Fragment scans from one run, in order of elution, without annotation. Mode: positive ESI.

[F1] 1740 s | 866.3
724.0/1.00 582.6/0.87 846.8/0.55 583.3/0.52 724.7/0.13 832.0/0.06 851.9/0.05 843.1/0.03 837.3/0.03 823.7/0.03 791.3/0.02 847.6/0.02 821.0/0.02 738.0/0.02 621.6/0.02 798.5/0.02 744.8/0.02 765.7/0.01 751.1/0.01

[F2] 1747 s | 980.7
912.7/1.00 852.5/0.91 930.1/0.81 746.7/0.71 866.3/0.70 604.9/0.62 935.4/0.48 957.5/0.43 854.1/0.36 905.7/0.35 796.8/0.32 881.2/0.26 950.5/0.25 563.2/0.25 932.1/0.23 946.1/0.20 641.0/0.18 971.5/0.17 842.8/0.16 739.0/0.15 838.1/0.15 851.0/0.11 784.9/0.11 951.4/0.11 895.1/0.09 937.3/0.09 814.4/0.09 922.5/0.07

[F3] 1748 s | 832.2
746.6/1.00 747.6/0.92 732.1/0.64 813.1/0.63 764.0/0.54 790.4/0.54 797.9/0.44 700.7/0.39 773.6/0.36 765.5/0.32 644.6/0.31 766.5/0.30 543.8/0.30 813.9/0.28 832.0/0.27 667.6/0.27 714.4/0.22 796.9/0.22 737.8/0.20 672.8/0.19 781.4/0.19 726.8/0.18 812.0/0.18 782.8/0.15 560.6/0.13 757.7/0.13 745.6/0.12 601.6/0.12

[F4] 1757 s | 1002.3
626.8/1.00 768.6/0.95 902.0/0.75 769.5/0.63 561.1/0.63 943.4/0.63 856.0/0.60 888.0/0.47 813.0/0.42 266.6/0.38 882.3/0.36 903.0/0.34 959.0/0.29 889.8/0.25 711.2/0.22 725.0/0.22 942.1/0.22 888.7/0.19 927.7/0.19 933.9/0.19 972.1/0.18 721.2/0.15 874.7/0.14 420.4/0.14 956.7/0.14 982.7/0.13 816.7/0.11 994.2/0.11

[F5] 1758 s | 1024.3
994.4/1.00 896.1/0.37 1006.4/0.37 880.7/0.26 800.2/0.18 882.1/0.18 790.5/0.15 850.6/0.08 955.9/0.06 858.6/0.04 822.1/0.04 481.5/0.03

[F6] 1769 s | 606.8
606.7/1.00 490.7/0.28 568.5/0.27 476.5/0.24 548.9/0.22 488.8/0.19 576.6/0.16 480.9/0.15 504.7/0.13 486.8/0.12 485.1/0.11 549.5/0.10 351.5/0.09 363.3/0.09 503.6/0.08 412.9/0.07 546.9/0.07 293.4/0.07 538.4/0.07 577.3/0.07 589.5/0.06 507.6/0.06 373.4/0.06 578.1/0.06 524.5/0.05 515.8/0.05 489.6/0.04 414.6/0.04

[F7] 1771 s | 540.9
423.1/1.00 275.1/0.74 304.3/0.67 504.5/0.63 372.9/0.61 473.0/0.61 483.7/0.59 455.6/0.53 523.5/0.51 424.8/0.51 469.6/0.46 404.8/0.40 412.9/0.32 541.1/0.23 273.2/0.22 285.1/0.21 370.9/0.18 497.6/0.18 439.4/0.16 467.9/0.15 380.8/0.14 368.3/0.14 255.1/0.13 425.6/0.12 217.0/0.11 254.3/0.11 199.2/0.09 427.6/0.09

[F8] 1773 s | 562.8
526.2/1.00 433.6/0.99 544.5/0.92 437.3/0.73 393.0/0.67 500.5/0.54 446.7/0.54 533.6/0.52 504.7/0.48 324.9/0.43 375.0/0.32 434.8/0.27 495.0/0.27 505.8/0.26 516.4/0.24 506.7/0.21 488.9/0.19 407.5/0.17 431.4/0.17 502.7/0.17 445.0/0.16 361.3/0.15 307.4/0.15 475.4/0.14 534.5/0.14 281.5/0.14 531.4/0.13 477.6/0.12

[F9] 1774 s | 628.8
560.8/1.00 605.6/0.43 503.0/0.39 459.7/0.38 510.9/0.38 628.5/0.36 509.0/0.26 610.8/0.22 548.8/0.22 500.8/0.22 486.2/0.21 392.7/0.18 593.7/0.17 568.7/0.14 516.8/0.14 565.6/0.12 587.9/0.10 599.1/0.10 512.9/0.08 507.1/0.07 305.1/0.07 395.1/0.07 570.7/0.07 333.5/0.07 400.3/0.06 539.7/0.06 549.8/0.06 363.2/0.05

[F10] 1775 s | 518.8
392.8/1.00 451.0/0.70 518.5/0.44 451.6/0.42 403.1/0.27 400.7/0.23 489.5/0.23 473.4/0.23 500.8/0.22 391.3/0.20 460.7/0.16 257.0/0.13 477.7/0.13 458.6/0.12 459.6/0.12 294.4/0.11 461.4/0.11 488.4/0.11 401.4/0.11 429.1/0.09 390.5/0.09 321.6/0.09 382.7/0.09 400.0/0.08 476.6/0.08 357.5/0.08 331.3/0.07 366.4/0.07

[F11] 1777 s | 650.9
650.7/1.00 631.0/0.25 534.8/0.17 306.9/0.14 607.5/0.13 525.1/0.12 503.7/0.11 582.6/0.10 417.2/0.10 619.5/0.08 615.9/0.08 563.3/0.08 615.0/0.07 632.6/0.07 548.9/0.07 583.3/0.06 465.1/0.05 556.5/0.05 399.6/0.04 491.2/0.04 514.8/0.04 551.5/0.04 495.6/0.04 593.0/0.04 463.3/0.03 457.4/0.03 504.6/0.02 380.5/0.02

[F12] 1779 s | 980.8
786.7/1.00 963.2/0.52 838.3/0.51 681.1/0.40 832.3/0.40 604.6/0.36 852.6/0.34 794.6/0.34 906.9/0.32 862.9/0.29 938.2/0.28 860.9/0.26 606.9/0.21 935.3/0.20 924.5/0.17 952.4/0.17 922.8/0.14 856.9/0.12 714.4/0.10 569.3/0.09 724.4/0.08 844.9/0.08 747.1/0.07 802.4/0.07 836.9/0.06 880.9/0.06 433.5/0.05

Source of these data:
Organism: Actaea racemosa
Instrument: LTQ XL
Material: seed extract
Project: Analysis of botanicals and botanical supplements by LC-MS/MS-based molecular networking: approaches for annotating plant metabolites and authentication
